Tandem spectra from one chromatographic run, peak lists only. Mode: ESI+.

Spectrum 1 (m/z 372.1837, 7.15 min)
strong (>30%): 282.2579 312.2597 354.2749 355.2887
medium (5-30%): 106.1289 186.0971 228.2187 229.1630 283.3094 300.2294 304.1187 313.2182 314.0568 353.2738

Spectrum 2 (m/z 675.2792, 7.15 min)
strong (>30%): 563.1548 619.2178
medium (5-30%): 184.0733 200.9891 333.0833 389.1459 507.0926 562.1594 675.2852
weak (<5%): 133.0857 506.0998 618.2236

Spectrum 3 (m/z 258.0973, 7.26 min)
strong (>30%): 201.1993 202.1996 239.2399 240.2037 241.2050
medium (5-30%): 90.1028 154.1269 187.1856 197.1081 198.1005 198.9305 215.0802 222.9876 249.1762

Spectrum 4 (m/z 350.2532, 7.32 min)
strong (>30%): 171.1198
medium (5-30%): 115.0936 133.1043 143.0886 218.1569 350.2540
weak (<5%): 117.0728 135.0836 144.1202

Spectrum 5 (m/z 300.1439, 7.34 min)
strong (>30%): 241.1339 254.2842 264.2267 282.1145 283.2180
medium (5-30%): 169.1399 171.2205 200.1732 225.1471 243.1041 244.2750 245.0957 257.2139 268.1054

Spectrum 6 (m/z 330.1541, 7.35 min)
strong (>30%): 185.9426 268.2378 269.2909 270.1872 271.1518 312.2198 313.2902
medium (5-30%): 120.1215 145.0183 207.1567 256.2290 274.1411 289.2103 311.1988

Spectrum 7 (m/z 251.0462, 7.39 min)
strong (>30%): 233.1952
medium (5-30%): 56.9899 123.1581 133.0816 149.1672 151.1327 159.2035 191.1737 195.1902 205.2068 209.0925 232.2670 234.1288
weak (<5%): 137.1099

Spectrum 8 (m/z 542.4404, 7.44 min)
strong (>30%): 215.0761 283.2390 514.5535 524.5302
medium (5-30%): 525.4753 542.4352
weak (<5%): 216.0669 260.1332 284.3289 328.3332 495.3575 496.5149 507.2751 513.6979

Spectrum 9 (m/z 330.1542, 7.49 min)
strong (>30%): 145.1747 186.0068 268.2052 269.2025 311.2254 312.2019
medium (5-30%): 101.0202 187.0766 207.0662 256.1571 258.2379 272.1535 293.9469 313.1708

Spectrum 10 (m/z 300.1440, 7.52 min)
strong (>30%): 254.1883 282.2500 283.2143
medium (5-30%): 155.9993 227.9905 240.1840 241.0369 242.0557 243.2570 255.1401 264.2666
weak (<5%): 168.1904 168.9975 281.1864

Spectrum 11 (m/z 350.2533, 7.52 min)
strong (>30%): 171.1198
medium (5-30%): 115.0936 133.1042 143.0886 218.1569 350.2540
weak (<5%): 117.0728 135.0836

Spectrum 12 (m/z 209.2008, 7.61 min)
strong (>30%): 148.9859 167.0256 182.1621 191.0351
medium (5-30%): 99.9953 139.0887 192.0457
weak (<5%): 153.0841 189.8133

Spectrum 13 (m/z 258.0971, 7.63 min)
strong (>30%): 197.9662 199.9236 215.1219 230.2465 241.2098
medium (5-30%): 135.0536 157.1876 184.1677 186.1130 201.1779 211.1081 217.0478 228.2103 242.0266

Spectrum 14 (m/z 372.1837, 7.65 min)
strong (>30%): 132.1512 186.1088 283.2484 312.1664 353.3120 354.3615 355.2139
medium (5-30%): 133.1293 268.3118 282.2874 313.3428 315.3268 316.1943 356.0768

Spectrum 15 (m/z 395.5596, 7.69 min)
strong (>30%): 95.0860
weak (<5%): 94.0798 96.0926

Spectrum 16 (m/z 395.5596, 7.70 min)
strong (>30%): 95.1067
medium (5-30%): 94.0718 96.0723

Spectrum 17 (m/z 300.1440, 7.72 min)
strong (>30%): 282.2798 283.2220
medium (5-30%): 106.1160 154.1480 168.0217 177.0901 198.2307 216.0239 240.2125 242.2059 245.0061 259.1191 265.2225 268.2722

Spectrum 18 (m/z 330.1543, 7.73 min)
strong (>30%): 186.0526 268.2533 270.1957 274.2133 312.3372 313.2550
medium (5-30%): 145.1240 207.1640 232.1178 246.2578 258.1394 260.1146 269.2152 272.1305

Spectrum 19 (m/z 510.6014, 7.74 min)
strong (>30%): 163.1169 164.1230 191.0897 192.0957 193.1018 210.1287 255.2321
medium (5-30%): 133.0842 162.1107
weak (<5%): 134.0904 150.0853 192.1172 209.1225 211.1333

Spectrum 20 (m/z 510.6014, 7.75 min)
strong (>30%): 192.0920 210.1145 464.5578 492.6873 493.3736
medium (5-30%): 163.1059 191.1154 193.0838 209.2603 211.0808 255.2460
weak (<5%): 150.1017 162.1487 164.1063

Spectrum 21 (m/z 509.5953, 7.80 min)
strong (>30%): 162.1105 163.1168 191.0896 192.0957 209.1221 210.1286
medium (5-30%): 133.0841 164.1230 190.0834 193.1018
weak (<5%): 134.0903 149.0789 150.0853 191.1111

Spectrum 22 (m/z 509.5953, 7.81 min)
strong (>30%): 191.0789 192.0628 209.1124 210.0934 463.5683 491.5686
medium (5-30%): 162.1116 163.1003 190.0886 193.0540 368.2862
weak (<5%): 149.0637 150.1373 164.2136

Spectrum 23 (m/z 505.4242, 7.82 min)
strong (>30%): 447.3427 487.5159
medium (5-30%): 188.0773 189.1012 206.0586 445.1695 446.0232 459.5467 473.3186 476.5736 486.4685 488.3022
weak (<5%): 282.1964 469.3385

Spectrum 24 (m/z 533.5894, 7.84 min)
strong (>30%): 233.2193 473.3333 474.2540 475.2938 514.6274 515.4841 516.4241 524.7973
medium (5-30%): 250.1270 491.4229 525.4445

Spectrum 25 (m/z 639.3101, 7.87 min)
strong (>30%): 527.1859 583.2482
medium (5-30%): 393.0862 394.0895 395.0912 526.1837 582.2454 639.3110
weak (<5%): 337.0234 338.0270 339.0280 470.1198 471.1229 525.1766

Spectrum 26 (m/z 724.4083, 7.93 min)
strong (>30%): 638.3723 675.4666 690.4703
medium (5-30%): 515.8364 590.3378 637.4216 655.2853 664.4905 666.3774 678.2707 692.4916 705.6697 706.6172 707.5541

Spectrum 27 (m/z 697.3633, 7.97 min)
strong (>30%): 637.2936
medium (5-30%): 638.3058 659.2832 688.5659
weak (<5%): 641.2927 654.5159 660.4349 680.5131

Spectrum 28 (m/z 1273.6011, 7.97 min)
strong (>30%): 581.2427
medium (5-30%): 393.0859 525.1804 637.3066
weak (<5%): 337.0232 469.0937

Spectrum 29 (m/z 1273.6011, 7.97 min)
strong (>30%): 581.2179 637.2726
medium (5-30%): 525.1641
weak (<5%): 469.1169

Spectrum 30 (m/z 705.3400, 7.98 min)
strong (>30%): 184.0753 617.5180 637.3757 645.3140 646.3059 647.2214 675.4571 687.3226 696.5626 697.2338
medium (5-30%): 661.5207 662.4472 666.9119 684.2462

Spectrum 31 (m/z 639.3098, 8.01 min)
strong (>30%): 527.1858 583.2484
medium (5-30%): 394.0894 395.0917 526.1837 582.2454 639.3112
weak (<5%): 337.0233 338.0271 339.0287 393.0859 470.1206 471.1234

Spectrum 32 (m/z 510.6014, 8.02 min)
strong (>30%): 163.1167 164.1229 191.0896 192.0956 193.1016 210.1285
medium (5-30%): 133.0840 162.1105
weak (<5%): 134.0903 136.1060 150.0852 192.1168 209.1223 211.1329

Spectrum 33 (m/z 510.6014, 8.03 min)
strong (>30%): 192.0847 210.1131 464.5614 492.5379
medium (5-30%): 163.1391 191.1063 193.0989 211.1023
weak (<5%): 150.0816 162.0975 164.1508 493.1661

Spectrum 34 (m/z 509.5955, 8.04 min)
strong (>30%): 162.1105 163.1167 191.0895 192.0956 209.1221 210.1284
medium (5-30%): 133.0840 164.1228 190.0833 193.1017
weak (<5%): 134.0902 149.0788 150.0851 191.1111

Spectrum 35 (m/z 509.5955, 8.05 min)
strong (>30%): 191.1275 192.1003 209.1385 210.0874 491.5875
medium (5-30%): 162.1283 163.1280 190.1162 193.0720
weak (<5%): 133.0730 149.0791 150.0796 164.1246 211.1270

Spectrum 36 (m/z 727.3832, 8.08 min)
strong (>30%): 369.1819 613.2679 669.3304 670.3349
medium (5-30%): 313.1195 370.1855 557.2067 614.2721 727.3828
weak (<5%): 558.2067

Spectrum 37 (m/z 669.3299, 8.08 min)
strong (>30%): 313.1205 369.1832 557.2081 613.2704 669.3331
medium (5-30%): 181.0264 245.0943 283.1100 370.1866 558.2106 614.2740
weak (<5%): 314.1243 383.1989 501.1449

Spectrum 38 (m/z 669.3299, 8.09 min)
strong (>30%): 613.1277 613.7371
medium (5-30%): 369.8004 557.3494
weak (<5%): 369.0082 558.3596

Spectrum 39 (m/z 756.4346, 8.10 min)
strong (>30%): 613.2676 669.3314
medium (5-30%): 107.9959 148.0547 227.0480 272.3233 359.8159 369.1814 422.8134 525.1652 557.2108 579.8847 615.0820 622.5461

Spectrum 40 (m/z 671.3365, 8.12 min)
strong (>30%): 369.1825 370.1858 371.1882 558.2097 559.2119 614.2722 615.2753 671.3385
medium (5-30%): 181.0260 283.1094 313.1198 314.1235 315.1259 557.2079

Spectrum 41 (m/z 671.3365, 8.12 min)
strong (>30%): 613.7837 614.3892 615.0989
medium (5-30%): 369.2625 370.2439 558.2504
weak (<5%): 557.2657 559.2383

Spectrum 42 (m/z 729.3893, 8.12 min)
strong (>30%): 369.1814 370.1857 614.2719 615.2751 670.3348 671.3384
medium (5-30%): 371.1837 506.8488 525.1658 557.1907 558.2074 613.2733 669.3261 711.1068

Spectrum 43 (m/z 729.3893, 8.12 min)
strong (>30%): 670.3472
medium (5-30%): 669.3915 671.3175

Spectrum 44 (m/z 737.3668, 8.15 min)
strong (>30%): 369.1825 557.2064 613.2687 669.3312
medium (5-30%): 181.0260 283.1094 313.1198
weak (<5%): 245.0940 383.1985

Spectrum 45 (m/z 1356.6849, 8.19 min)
strong (>30%): 670.4479 687.3428 691.3609 1240.6805 1298.8733
medium (5-30%): 613.0820 669.4872 688.8952 769.4247 809.2711 884.8771 1089.6914 1227.8661 1297.4613

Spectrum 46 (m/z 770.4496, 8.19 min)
strong (>30%): 669.2947
weak (<5%): 671.3248

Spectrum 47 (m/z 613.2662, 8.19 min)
strong (>30%): 313.1204 369.1831 557.2079 613.2704
medium (5-30%): 181.0264 189.0315 227.0474 245.0943 283.1099 314.1241 327.1364 370.1865 501.1448 558.2106

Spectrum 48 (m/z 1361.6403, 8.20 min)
strong (>30%): 691.3129 692.3165 693.3204
weak (<5%): 993.4610

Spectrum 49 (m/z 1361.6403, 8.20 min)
strong (>30%): 691.2819 692.2637 693.2305

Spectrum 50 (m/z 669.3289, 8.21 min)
strong (>30%): 369.1824 557.2065 613.2686 669.3311
medium (5-30%): 181.0260 245.0936 283.1092 313.1198
weak (<5%): 189.0310 227.0470 339.1722 353.1877 383.1975 501.1433

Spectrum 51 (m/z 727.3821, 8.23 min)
strong (>30%): 613.2675 669.3304
medium (5-30%): 369.1826 557.1990 673.9722 691.6658
weak (<5%): 230.7383 245.2864 265.9096 397.0893 426.9618 454.4557 469.4241 615.9792

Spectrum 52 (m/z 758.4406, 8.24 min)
strong (>30%): 670.3653 671.3632
medium (5-30%): 669.3304

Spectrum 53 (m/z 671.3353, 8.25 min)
strong (>30%): 369.1822 370.1855 371.1880 558.2090 559.2114 614.2715 615.2748 671.3380
medium (5-30%): 181.0258 283.1092 284.1123 313.1195 314.1232 557.2083

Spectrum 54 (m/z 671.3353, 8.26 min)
strong (>30%): 614.3447 615.2044
medium (5-30%): 370.1691 558.1750 613.3461
weak (<5%): 369.1597 371.1431 559.1597

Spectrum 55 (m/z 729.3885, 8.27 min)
strong (>30%): 670.3458 671.3273
medium (5-30%): 669.3134

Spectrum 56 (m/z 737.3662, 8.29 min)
strong (>30%): 369.1821 613.2681 669.3306
medium (5-30%): 313.1195 557.2061
weak (<5%): 181.0260 245.0941 283.1088

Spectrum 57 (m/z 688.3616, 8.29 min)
strong (>30%): 126.9717 148.0172 232.8491 242.2949 274.8108 321.3822 417.7092 481.8387 507.0789 541.9333 546.1334 557.1797 572.3045 656.4935

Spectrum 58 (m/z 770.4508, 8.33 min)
strong (>30%): 669.3939
medium (5-30%): 710.3641
weak (<5%): 423.1544 552.1155 610.3710 670.3318 685.2486 686.2106 711.7640 712.5427 727.6415 738.4057 752.4802 761.5272

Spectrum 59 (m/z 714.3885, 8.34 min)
strong (>30%): 369.1821 613.2679 669.3305
medium (5-30%): 313.1196 557.2061
weak (<5%): 181.0259 245.0943 283.1089 283.2628 383.1983 670.3414

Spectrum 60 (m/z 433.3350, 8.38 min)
strong (>30%): 163.1167 205.1051 206.1111 223.1379
medium (5-30%): 162.1105 191.1116 204.0989 372.3090 373.3147
weak (<5%): 136.1059 163.0947 164.1006 190.1053 192.0957

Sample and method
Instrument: LTQ Velos ETD
Method: lipidomics LC-MS/MS positive mode
Run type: pooled QC
Study: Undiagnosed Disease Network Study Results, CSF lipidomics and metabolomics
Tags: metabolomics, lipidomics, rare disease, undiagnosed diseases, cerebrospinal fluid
